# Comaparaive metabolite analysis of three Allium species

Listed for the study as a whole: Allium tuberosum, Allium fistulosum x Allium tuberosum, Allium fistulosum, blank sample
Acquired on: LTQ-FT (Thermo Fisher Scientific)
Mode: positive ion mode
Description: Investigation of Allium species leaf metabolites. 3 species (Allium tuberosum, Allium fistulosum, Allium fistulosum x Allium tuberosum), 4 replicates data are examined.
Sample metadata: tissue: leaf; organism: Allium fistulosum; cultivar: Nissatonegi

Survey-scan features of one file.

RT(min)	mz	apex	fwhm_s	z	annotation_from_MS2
6.55	1369.469	1.6e5	7	1
6.58	1044.382	1.7e5	13	1
6.58	1225.372	1.5e5	11	2
6.61	712.199	4.7e5	13	2
6.61	360.150	4.1e5	18	1
6.61	702.266	4.0e5	16	1
6.61	883.257	3.6e5	13	2
6.61	1054.315	3.4e5	13	2
6.61	541.141	2.9e5	9	2
6.61	738.151	2.8e5	11	1
6.61	381.079	1.5e5	20	-
6.61	370.083	1.3e5	10	2
6.61	1080.267	1.1e5	13	-
6.67	503.069	1.1e5	7	-
6.70	235.180	1.6e5	11	-
6.70	463.130	1.1e5	37	-
6.79	609.280	6.2e5	20	1
6.82	378.035	2.3e5	35	1
6.82	235.180	1.5e5	7	1
6.85	810.916	1.7e5	20	1
6.90	330.067	7.7e5	6	-
6.93	355.099	5.6e6	6	1
6.93	178.053	2.5e6	6	1
6.93	178.054	4.2e5	6	-
6.93	159.113	2.7e5	4	-
6.93	1495.683	1.5e5	4	-
7.11	235.180	1.1e5	8	-
7.49	235.180	1.2e5	24	-
7.57	235.180	1.3e5	12	-
7.86	235.180	1.2e5	15	-
8.52	235.180	1.2e5	23	-
8.52	363.996	1.1e5	30	1
8.72	378.036	1.4e5	7	-
8.72	235.181	1.1e5	12	-
8.87	235.180	1.1e5	23	-
9.57	235.180	1.1e5	48	-
10.14	178.053	2.7e5	7	1
10.19	355.099	2.7e6	7	-
10.19	178.053	9.0e5	7	1
10.19	586.064	3.3e5	7	-
10.19	357.095	2.9e5	7	-
10.19	585.056	2.2e5	7	-
10.22	178.053	7.7e5	7	1
10.22	355.102	1.9e5	7	-
10.61	235.180	1.1e5	43	-
10.96	235.180	1.1e5	19	-
11.45	235.180	1.1e5	18	1
11.64	235.180	1.2e5	24	-
12.10	235.180	1.2e5	23	-
12.37	173.128	3.5e5	13	-
12.40	268.104	4.0e5	5	-
12.40	223.108	1.6e5	6	-
12.43	182.081	2.0e5	6	-
12.56	235.180	1.1e5	30	-
12.78	173.128	5.5e5	7	1
12.84	173.128	3.9e5	7	1
12.84	310.131	1.8e5	7	-
12.90	173.129	1.5e5	7	1
12.92	357.067	2.5e5	8	-
12.92	410.986	1.9e5	12	1
12.92	589.016	1.4e5	10	-
12.95	179.037	1.7e5	14	-
12.95	409.978	1.2e5	12	-
13.10	235.180	1.2e5	21	-
13.22	357.067	2.2e5	9	1
13.22	410.986	1.8e5	9	-
13.22	179.037	1.6e5	10	1
13.22	589.016	1.5e5	9	1
13.25	409.978	1.2e5	9	-
13.30	337.088	1.3e5	7	-
13.30	235.180	1.1e5	10	-
13.95	235.180	1.3e5	39	1
14.40	394.127	1.1e5	12	1
14.49	235.181	1.3e5	9	1
14.69	166.086	1.0e5	7	-
14.72	207.113	2.4e5	7	-	C11H15N2O2+
14.86	166.086	5.6e5	10	1
14.89	207.113	1.2e6	8	1
14.89	207.114	1.6e5	12	-
15.00	235.180	1.6e5	43	-
15.23	235.180	1.6e5	13	-
15.40	203.139	1.1e5	6	-
15.42	354.078	3.3e5	10	1
15.45	203.139	2.1e5	8	1
15.45	235.181	1.4e5	11	-
15.55	444.092	1.5e5	22	1
15.64	787.192	1.2e5	13	1
15.71	235.180	1.8e5	31	-
15.74	773.213	6.3e5	14	1
15.80	235.181	1.3e5	10	-
15.87	554.110	1.7e5	19	1
16.55	554.110	1.4e5	18	1
16.78	235.180	1.9e5	59	-
16.86	428.115	2.3e5	17	1
16.94	235.180	1.8e5	7	-
17.08	235.180	1.8e5	24	1
17.22	246.123	1.2e5	7	-
17.25	205.097	7.3e5	5	-
17.28	246.123	2.4e5	11	1
17.31	205.097	9.8e5	7	1
